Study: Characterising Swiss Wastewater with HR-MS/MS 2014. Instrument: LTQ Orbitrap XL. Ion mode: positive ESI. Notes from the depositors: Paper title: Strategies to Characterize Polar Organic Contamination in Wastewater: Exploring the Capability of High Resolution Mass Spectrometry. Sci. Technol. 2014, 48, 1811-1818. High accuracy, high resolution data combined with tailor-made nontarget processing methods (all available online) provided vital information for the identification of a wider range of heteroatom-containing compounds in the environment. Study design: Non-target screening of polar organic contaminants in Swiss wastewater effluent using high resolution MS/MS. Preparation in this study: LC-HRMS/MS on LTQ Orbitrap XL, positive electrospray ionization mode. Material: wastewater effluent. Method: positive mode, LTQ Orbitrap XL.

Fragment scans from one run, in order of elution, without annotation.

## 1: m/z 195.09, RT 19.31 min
137.987 (100)
177.022 (22)
148.976 (15)
133.060 (10)
152.918 (5)
159.088 (5)
135.059 (4)
88.939 (4)
96.906 (3)

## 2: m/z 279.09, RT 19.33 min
200.914 (100)
204.826 (82)
148.913 (55)
246.927 (37)
261.184 (10)
218.960 (6)
223.025 (5)
232.915 (4)
211.026 (3)

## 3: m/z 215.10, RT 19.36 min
182.820 (100)
186.842 (63)
158.907 (49)
185.014 (43)
196.980 (24)
168.919 (22)
114.849 (18)
200.903 (18)
105.924 (16)
150.950 (11)
138.892 (7)
108.972 (7)
112.931 (7)
197.991 (6)
158.039 (5)
130.931 (3)
173.065 (3)
185.914 (3)
71.981 (3)
179.148 (2)

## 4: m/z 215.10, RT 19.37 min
158.928 (100)
84.959 (26)
140.917 (19)
130.932 (9)
112.922 (7)
126.972 (4)
116.979 (3)
130.960 (2)
66.042 (2)

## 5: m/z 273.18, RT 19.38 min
255.069 (100)
227.082 (45)
241.020 (40)
204.902 (38)
245.066 (17)
214.750 (13)
228.960 (8)
177.140 (7)
199.037 (7)
237.241 (6)
242.942 (5)
224.048 (4)
175.129 (4)
152.876 (3)
217.117 (3)
161.801 (3)
143.024 (3)
229.939 (3)
231.197 (2)
213.119 (2)
100.947 (2)

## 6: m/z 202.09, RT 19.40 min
145.950 (100)
169.916 (46)
185.066 (33)
183.871 (13)
131.998 (12)
123.930 (9)
173.929 (7)
172.123 (5)
125.990 (5)
166.124 (4)
96.031 (3)
174.948 (3)
142.110 (2)

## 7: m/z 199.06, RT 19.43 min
166.843 (100)
125.948 (83)
154.808 (73)
84.896 (45)
124.962 (40)
71.913 (36)
181.048 (32)
170.909 (28)
169.011 (22)
142.909 (18)
152.827 (17)
110.964 (15)
135.058 (13)
139.006 (13)
163.063 (13)
123.038 (10)
128.028 (10)
182.006 (10)
141.046 (7)
112.985 (7)
156.866 (5)
145.021 (5)
126.917 (3)
184.804 (3)
74.038 (3)
152.124 (3)
129.132 (3)
166.064 (3)

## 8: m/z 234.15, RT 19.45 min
216.942 (100)
205.975 (19)
188.019 (12)
216.037 (11)
148.012 (10)
175.967 (9)
175.031 (4)
178.022 (4)
160.046 (3)
189.925 (3)
174.027 (2)

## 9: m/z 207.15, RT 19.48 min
151.004 (100)
132.948 (51)
174.812 (44)
89.003 (28)
145.111 (27)
189.049 (18)
165.014 (12)
160.878 (9)
179.012 (8)
147.041 (8)
162.888 (6)
122.989 (4)
129.109 (3)
142.977 (3)
101.061 (3)

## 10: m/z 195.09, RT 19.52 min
137.878 (100)
177.064 (44)
88.919 (13)
134.971 (6)
119.089 (6)
151.022 (6)
132.842 (5)
130.916 (4)
127.020 (4)
136.915 (4)
177.972 (4)
106.874 (3)
159.076 (3)
138.988 (3)
82.959 (2)

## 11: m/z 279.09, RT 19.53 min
204.765 (100)
200.866 (95)
148.833 (66)
246.956 (41)
261.009 (12)
232.986 (9)
223.007 (5)
251.013 (3)
133.040 (2)

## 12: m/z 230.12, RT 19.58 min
174.003 (100)
213.043 (17)
185.876 (14)
197.877 (14)
187.878 (10)
211.960 (7)
134.951 (3)
162.041 (2)

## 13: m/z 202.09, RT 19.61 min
145.827 (100)
169.989 (41)
184.887 (20)
173.997 (12)
183.935 (10)
123.936 (6)
159.175 (5)
132.060 (4)
102.002 (3)
95.876 (3)
156.961 (3)
152.968 (3)
156.050 (2)

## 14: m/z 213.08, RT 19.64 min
195.039 (100)
180.842 (80)
184.959 (64)
135.046 (29)
166.971 (24)
82.871 (18)
171.062 (13)
77.955 (13)
157.034 (10)
196.044 (9)
177.027 (8)
140.984 (7)
182.799 (7)
109.038 (6)
87.930 (6)
139.048 (5)
111.030 (5)
154.919 (5)
121.039 (5)
125.040 (5)
87.028 (4)
154.031 (4)
72.970 (3)
127.033 (3)
164.046 (2)
95.038 (2)
210.917 (2)

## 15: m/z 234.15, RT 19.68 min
216.991 (100)
187.873 (12)
174.989 (10)
160.008 (9)
146.028 (8)
175.874 (6)
147.920 (5)
205.972 (5)
120.028 (4)
200.865 (4)
215.897 (3)
201.926 (3)
118.961 (3)
192.078 (3)
199.073 (3)
218.898 (2)

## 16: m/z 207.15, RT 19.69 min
150.962 (100)
132.946 (46)
88.929 (27)
145.033 (26)
189.006 (19)
164.938 (12)
71.964 (11)
179.095 (9)
161.051 (6)
162.948 (6)
148.951 (5)
146.964 (5)
90.899 (4)
128.992 (4)
122.916 (3)
100.931 (3)
145.813 (2)

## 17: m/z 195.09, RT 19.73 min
162.821 (100)
137.880 (50)
176.940 (19)
148.975 (8)
80.888 (6)
133.011 (6)
130.903 (6)
167.056 (3)
88.931 (3)
135.078 (2)

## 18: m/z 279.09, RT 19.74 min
200.885 (100)
204.836 (75)
148.857 (68)
246.944 (38)
261.108 (7)
210.883 (5)
222.880 (4)
232.994 (4)

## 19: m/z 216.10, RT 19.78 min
174.017 (100)
198.890 (50)
197.978 (22)
184.086 (17)
84.913 (17)
170.905 (16)
152.010 (15)
186.848 (12)
157.118 (11)
145.930 (8)
186.063 (6)
172.019 (6)
110.031 (5)
160.104 (5)
188.126 (5)
189.203 (5)
158.977 (3)
180.134 (3)
108.953 (3)
158.034 (2)

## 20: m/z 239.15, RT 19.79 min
221.069 (100)
206.861 (100)
182.038 (83)
194.934 (29)
90.997 (17)
88.997 (14)
171.117 (14)
165.062 (12)
183.088 (11)
208.953 (11)
77.964 (9)
211.049 (9)
202.982 (7)
130.832 (7)
137.146 (5)
160.948 (4)
108.873 (4)
158.918 (4)
221.783 (4)
71.995 (4)
150.957 (4)
118.956 (4)
147.193 (3)
218.960 (3)
111.131 (3)
150.107 (3)
162.951 (3)
153.865 (3)

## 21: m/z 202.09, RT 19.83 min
145.896 (100)
169.900 (36)
185.026 (20)
123.947 (17)
184.045 (15)
131.911 (12)
173.996 (9)
68.042 (4)
129.836 (3)
144.859 (3)
101.999 (3)
159.827 (3)
166.131 (3)

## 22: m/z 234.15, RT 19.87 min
216.944 (100)
148.037 (13)
188.056 (11)
206.102 (6)
146.096 (6)
175.024 (5)
216.146 (5)
159.978 (4)
176.036 (3)
173.976 (2)
178.058 (2)

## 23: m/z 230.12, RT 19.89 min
174.009 (100)
212.123 (14)
185.804 (14)
187.974 (13)
197.864 (9)
184.049 (6)
144.060 (4)
201.913 (4)
184.835 (4)
212.859 (4)
138.122 (2)

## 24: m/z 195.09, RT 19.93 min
137.905 (100)
177.119 (44)
130.989 (22)
137.052 (13)
150.988 (12)
89.014 (12)
149.045 (12)
116.858 (7)
152.910 (6)
85.073 (6)
134.994 (5)
167.082 (5)
132.988 (5)
159.044 (4)
111.004 (4)
104.961 (3)

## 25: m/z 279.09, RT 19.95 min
204.830 (100)
200.889 (85)
148.871 (58)
246.963 (35)
260.998 (10)
232.846 (10)
222.803 (6)
203.892 (3)
264.209 (2)
80.939 (2)
235.061 (2)
185.928 (2)

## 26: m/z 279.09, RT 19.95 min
149.023 (100)
279.093 (39)
247.073 (10)
201.046 (7)
116.980 (6)
130.959 (5)
173.067 (4)
58.893 (4)
52.079 (4)
58.980 (4)
240.000 (4)

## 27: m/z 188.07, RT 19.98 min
145.890 (100)
155.858 (57)
169.937 (56)
173.017 (21)
132.022 (21)
170.879 (17)
160.003 (14)
144.956 (10)
143.865 (8)
119.934 (8)
158.151 (6)
107.141 (4)

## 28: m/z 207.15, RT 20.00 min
150.919 (100)
132.928 (78)
88.911 (46)
145.036 (37)
188.974 (32)
165.020 (14)
160.999 (9)
149.041 (9)
129.072 (6)
116.947 (5)
100.978 (4)
162.065 (4)
162.903 (4)
150.179 (3)
130.975 (3)
146.958 (3)
178.952 (2)
137.023 (2)
174.082 (2)
98.914 (2)
68.994 (2)

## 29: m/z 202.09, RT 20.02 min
145.980 (100)
169.888 (81)
183.923 (31)
184.986 (29)
173.997 (17)
123.944 (10)
193.055 (8)
101.859 (5)
155.894 (5)
158.861 (4)
96.028 (4)
137.876 (3)
100.117 (3)
103.864 (2)
173.123 (2)

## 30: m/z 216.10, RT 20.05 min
173.947 (100)
173.023 (21)
198.077 (20)
198.797 (19)
171.908 (13)
156.885 (9)
201.827 (9)
187.912 (7)
152.109 (6)
142.084 (5)
80.921 (5)
159.159 (4)
153.037 (4)
84.867 (4)
122.945 (3)
113.959 (3)
189.003 (2)
170.032 (2)
83.046 (2)

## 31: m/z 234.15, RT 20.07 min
217.009 (100)
187.895 (16)
148.082 (10)
177.872 (8)
175.009 (5)
192.090 (5)
176.095 (5)
206.056 (4)
216.155 (3)
145.945 (2)

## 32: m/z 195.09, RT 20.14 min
162.819 (100)
137.982 (31)
176.998 (15)
132.970 (6)
148.903 (6)
162.172 (5)
88.926 (4)
137.060 (3)
159.054 (2)
121.087 (2)

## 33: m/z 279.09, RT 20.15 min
200.895 (100)
148.855 (72)
246.932 (41)
261.161 (7)
232.928 (6)
220.882 (5)
222.990 (4)
173.072 (3)

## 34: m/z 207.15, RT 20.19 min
150.918 (100)
132.921 (41)
188.999 (39)
174.844 (36)
144.995 (19)
165.066 (11)
72.014 (10)
129.090 (9)
162.835 (4)
147.125 (4)
179.087 (3)
176.959 (3)
119.004 (3)
149.002 (2)
139.011 (2)
100.912 (2)

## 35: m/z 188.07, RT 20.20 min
145.915 (100)
155.827 (78)
170.084 (54)
172.977 (36)
132.027 (23)
170.962 (11)
98.032 (8)
106.942 (5)
152.117 (4)
102.040 (3)
160.000 (3)
89.000 (2)

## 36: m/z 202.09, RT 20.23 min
145.930 (100)
169.955 (76)
184.961 (35)
184.067 (22)
173.975 (14)
157.031 (9)
145.148 (7)
123.967 (7)
102.141 (6)
117.952 (5)
136.829 (5)
131.898 (4)
157.889 (4)
73.055 (3)
127.119 (2)
166.124 (2)

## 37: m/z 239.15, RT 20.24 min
182.057 (100)
206.935 (97)
221.111 (57)
193.039 (32)
195.024 (26)
90.869 (16)
132.865 (13)
170.995 (12)
151.154 (10)
161.104 (10)
121.065 (9)
104.935 (8)
166.111 (8)
162.174 (8)
147.008 (6)
175.005 (6)
131.000 (6)
165.016 (6)
71.955 (6)
176.906 (6)
183.091 (6)
77.912 (5)
81.048 (4)
153.066 (4)
178.914 (4)
89.032 (4)
111.042 (3)
168.076 (3)

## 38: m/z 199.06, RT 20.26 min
166.855 (100)
126.003 (75)
180.936 (36)
124.932 (20)
142.812 (14)
71.933 (13)
110.976 (12)
134.899 (12)
170.961 (10)
168.862 (9)
142.127 (7)
153.037 (6)
137.860 (5)
163.214 (5)
95.038 (4)
167.822 (3)
120.893 (3)
70.930 (2)
109.039 (2)

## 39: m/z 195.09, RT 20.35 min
162.830 (100)
138.011 (49)
177.002 (25)
132.957 (8)
162.046 (4)
89.032 (4)
118.906 (3)
149.173 (2)
123.027 (2)
179.910 (2)

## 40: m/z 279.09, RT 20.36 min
200.940 (100)
204.804 (98)
148.897 (76)
246.930 (42)
232.975 (11)
261.039 (10)
222.998 (8)
218.974 (6)
251.003 (4)
220.901 (3)
165.031 (2)

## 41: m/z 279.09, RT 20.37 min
149.023 (100)
279.094 (38)
84.954 (16)
201.045 (9)
116.979 (7)
247.075 (7)
101.003 (5)
245.057 (5)
65.884 (4)
110.108 (4)
213.177 (4)
80.957 (4)
214.914 (4)
110.866 (4)
81.024 (4)
226.121 (4)

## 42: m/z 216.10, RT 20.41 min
173.988 (100)
198.039 (32)
171.962 (27)
184.011 (19)
173.133 (19)
180.962 (11)
171.004 (11)
115.079 (7)
157.002 (5)
124.004 (4)
123.045 (4)
187.966 (4)
85.001 (4)
185.957 (4)
132.995 (4)
179.990 (3)
103.051 (3)
185.051 (3)
189.037 (3)
68.976 (3)
144.860 (3)
141.974 (2)
95.946 (2)

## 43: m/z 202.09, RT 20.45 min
145.844 (100)
169.911 (30)
173.798 (16)
123.964 (13)
142.064 (8)
184.853 (6)
160.071 (4)
165.947 (3)

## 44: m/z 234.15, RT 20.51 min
216.994 (100)
187.910 (12)
215.941 (10)
148.047 (9)
205.978 (7)
146.024 (4)
201.959 (3)
160.030 (3)
192.116 (3)

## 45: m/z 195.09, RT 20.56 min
137.945 (100)
176.956 (76)
149.034 (20)
88.943 (18)
153.158 (9)
152.043 (8)
82.904 (6)
135.003 (5)
139.021 (5)
122.952 (4)
132.990 (4)
96.956 (3)
180.879 (3)
176.217 (2)
92.949 (2)

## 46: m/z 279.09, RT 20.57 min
204.888 (100)
200.861 (91)
148.868 (63)
246.911 (42)
223.020 (13)
233.076 (8)
219.086 (4)
235.184 (4)
195.130 (3)
209.162 (3)
274.919 (3)
165.087 (2)
261.002 (2)
210.860 (2)
173.182 (2)
206.927 (2)

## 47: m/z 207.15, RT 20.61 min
150.970 (100)
132.929 (83)
174.825 (46)
88.960 (46)
145.027 (35)
188.936 (30)
165.078 (10)
160.968 (7)
174.095 (7)
176.981 (6)
191.981 (6)
149.058 (5)
178.945 (4)
189.977 (4)
117.140 (4)
124.911 (4)
192.789 (3)
129.122 (3)
100.929 (2)
137.047 (2)

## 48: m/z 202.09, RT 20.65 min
145.886 (100)
169.951 (71)
185.004 (25)
184.127 (23)
173.993 (12)
124.109 (10)
142.910 (6)
144.966 (3)
156.025 (3)
132.032 (3)
166.143 (3)

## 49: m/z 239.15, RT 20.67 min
207.035 (100)
181.983 (61)
221.010 (28)
195.246 (28)
193.062 (26)
171.002 (16)
90.985 (14)
151.085 (12)
208.986 (8)
133.010 (8)
112.851 (7)
147.087 (6)
221.951 (6)
182.997 (6)
167.823 (6)
162.972 (5)
135.040 (5)
77.918 (5)
223.844 (5)
167.120 (4)
197.116 (4)
119.066 (3)
179.043 (3)
203.036 (3)
191.890 (3)
194.185 (3)
121.052 (3)
207.953 (3)

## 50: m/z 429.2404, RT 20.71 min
429.240 (100)
116.979 (12)
84.954 (11)
130.957 (6)
204.091 (4)
222.957 (4)
136.177 (4)
189.150 (4)
377.363 (4)
250.755 (4)
357.262 (4)
92.881 (4)
402.431 (4)
315.007 (4)

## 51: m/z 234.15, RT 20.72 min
216.980 (100)
148.101 (12)
206.056 (12)
187.958 (9)
192.183 (8)
146.102 (7)
178.066 (5)
120.087 (5)
201.941 (4)
216.063 (4)
160.023 (3)
190.972 (3)
176.105 (3)
